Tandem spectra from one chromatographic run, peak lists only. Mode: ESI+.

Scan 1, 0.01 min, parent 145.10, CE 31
peak_mz=85.15; i=100
peak_mz=86.14; i=6
peak_mz=99.11; i=4
peak_mz=103.18; i=5
peak_mz=127.07; i=49

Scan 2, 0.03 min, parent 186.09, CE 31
peak_mz=77.11; i=6
peak_mz=95.11; i=8
peak_mz=104.12; i=8
peak_mz=110.13; i=61
peak_mz=111.14; i=10
peak_mz=120.12; i=14
peak_mz=123.07; i=26
peak_mz=125.16; i=7
peak_mz=126.14; i=6
peak_mz=138.18; i=6
peak_mz=139.09; i=19
peak_mz=140.10; i=9
peak_mz=142.87; i=23
peak_mz=149.10; i=6
peak_mz=151.10; i=14
peak_mz=152.98; i=7
peak_mz=157.17; i=20
peak_mz=158.12; i=6
peak_mz=167.08; i=89
peak_mz=168.23; i=59
peak_mz=169.03; i=99
peak_mz=170.02; i=100

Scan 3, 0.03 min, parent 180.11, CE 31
peak_mz=105.15; i=2
peak_mz=121.24; i=2
peak_mz=123.19; i=3
peak_mz=132.18; i=6
peak_mz=133.16; i=49
peak_mz=134.15; i=63
peak_mz=135.11; i=13
peak_mz=137.10; i=3
peak_mz=138.19; i=13
peak_mz=139.14; i=2
peak_mz=144.14; i=2
peak_mz=145.04; i=4
peak_mz=147.01; i=2
peak_mz=150.20; i=2
peak_mz=151.00; i=8
peak_mz=152.11; i=13
peak_mz=153.17; i=2
peak_mz=161.02; i=12
peak_mz=162.13; i=34
peak_mz=163.08; i=100
peak_mz=164.17; i=5
peak_mz=165.15; i=5

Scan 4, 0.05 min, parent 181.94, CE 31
peak_mz=105.14; i=2
peak_mz=121.25; i=2
peak_mz=123.05; i=2
peak_mz=133.16; i=55
peak_mz=134.14; i=100
peak_mz=135.12; i=43
peak_mz=136.16; i=7
peak_mz=138.18; i=12
peak_mz=139.23; i=3
peak_mz=140.24; i=1
peak_mz=145.21; i=1
peak_mz=149.06; i=2
peak_mz=153.06; i=5
peak_mz=154.08; i=8
peak_mz=160.90; i=1
peak_mz=162.02; i=3
peak_mz=163.13; i=15
peak_mz=164.02; i=24
peak_mz=165.07; i=4

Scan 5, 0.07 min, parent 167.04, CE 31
peak_mz=95.16; i=5
peak_mz=97.08; i=3
peak_mz=105.12; i=13
peak_mz=107.06; i=16
peak_mz=109.14; i=8
peak_mz=111.11; i=4
peak_mz=119.23; i=5
peak_mz=120.09; i=52
peak_mz=121.11; i=98
peak_mz=122.15; i=8
peak_mz=123.11; i=27
peak_mz=124.16; i=7
peak_mz=125.18; i=12
peak_mz=131.17; i=7
peak_mz=135.07; i=4
peak_mz=137.32; i=4
peak_mz=138.20; i=26
peak_mz=139.14; i=47
peak_mz=140.18; i=5
peak_mz=148.07; i=18
peak_mz=149.06; i=100
peak_mz=150.06; i=11

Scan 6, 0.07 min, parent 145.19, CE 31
peak_mz=85.14; i=100
peak_mz=86.12; i=6
peak_mz=99.10; i=3
peak_mz=103.17; i=5
peak_mz=127.09; i=48

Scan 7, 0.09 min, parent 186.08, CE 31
peak_mz=95.09; i=7
peak_mz=104.16; i=9
peak_mz=110.13; i=54
peak_mz=111.23; i=10
peak_mz=120.04; i=11
peak_mz=123.17; i=23
peak_mz=125.13; i=6
peak_mz=126.20; i=5
peak_mz=138.18; i=8
peak_mz=139.18; i=17
peak_mz=140.12; i=9
peak_mz=141.11; i=6
peak_mz=142.93; i=18
peak_mz=149.25; i=11
peak_mz=150.65; i=10
peak_mz=151.28; i=10
peak_mz=157.14; i=19
peak_mz=158.13; i=10
peak_mz=167.13; i=84
peak_mz=168.22; i=47
peak_mz=169.05; i=100
peak_mz=170.00; i=97

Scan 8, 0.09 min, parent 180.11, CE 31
peak_mz=95.21; i=1
peak_mz=105.10; i=3
peak_mz=121.23; i=2
peak_mz=123.13; i=2
peak_mz=132.20; i=5
peak_mz=133.15; i=45
peak_mz=134.13; i=49
peak_mz=135.11; i=13
peak_mz=137.15; i=4
peak_mz=138.17; i=15
peak_mz=145.08; i=4
peak_mz=146.98; i=2
peak_mz=148.05; i=1
peak_mz=149.09; i=2
peak_mz=151.03; i=10
peak_mz=152.08; i=14
peak_mz=161.28; i=12
peak_mz=162.08; i=26
peak_mz=163.08; i=100
peak_mz=164.17; i=3
peak_mz=165.14; i=2

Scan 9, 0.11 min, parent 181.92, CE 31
peak_mz=95.12; i=1
peak_mz=105.17; i=1
peak_mz=121.11; i=1
peak_mz=123.16; i=2
peak_mz=133.11; i=46
peak_mz=134.14; i=100
peak_mz=135.11; i=37
peak_mz=136.14; i=5
peak_mz=138.03; i=12
peak_mz=139.25; i=2
peak_mz=140.08; i=1
peak_mz=149.08; i=1
peak_mz=150.10; i=1
peak_mz=153.10; i=3
peak_mz=154.15; i=7
peak_mz=161.07; i=2
peak_mz=162.03; i=4
peak_mz=163.08; i=11
peak_mz=163.99; i=22
peak_mz=165.11; i=4

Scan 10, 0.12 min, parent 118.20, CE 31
peak_mz=58.43; i=3
peak_mz=59.24; i=4
peak_mz=60.19; i=1
peak_mz=72.09; i=100
peak_mz=73.07; i=4
peak_mz=74.08; i=2
peak_mz=75.04; i=7
peak_mz=76.14; i=2
peak_mz=85.21; i=2
peak_mz=86.17; i=5
peak_mz=87.11; i=2
peak_mz=89.24; i=1
peak_mz=90.19; i=9
peak_mz=91.18; i=3
peak_mz=99.16; i=6
peak_mz=100.08; i=36
peak_mz=101.04; i=15
peak_mz=102.11; i=2
peak_mz=118.23; i=8

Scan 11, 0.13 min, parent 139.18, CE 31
peak_mz=69.18; i=1
peak_mz=81.14; i=3
peak_mz=83.12; i=8
peak_mz=93.21; i=3
peak_mz=94.15; i=1
peak_mz=95.12; i=8
peak_mz=96.14; i=2
peak_mz=97.21; i=2
peak_mz=110.19; i=2
peak_mz=111.12; i=3
peak_mz=121.09; i=100
peak_mz=122.13; i=4

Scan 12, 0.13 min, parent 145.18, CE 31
peak_mz=85.11; i=100
peak_mz=86.11; i=6
peak_mz=99.16; i=3
peak_mz=103.10; i=5
peak_mz=127.03; i=47

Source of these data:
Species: Rattus norvegicus
Acquired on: Thermo Q Exactive Orbitrap
This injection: method: positive mode, reversed phase C18-PFP; material: brain tissue; chromatography: Reversed phase; ACE Excel 2 C18-PFP (100 x 2.1mm, 2um)
Project: Cocaine administration and withdrawal
Repository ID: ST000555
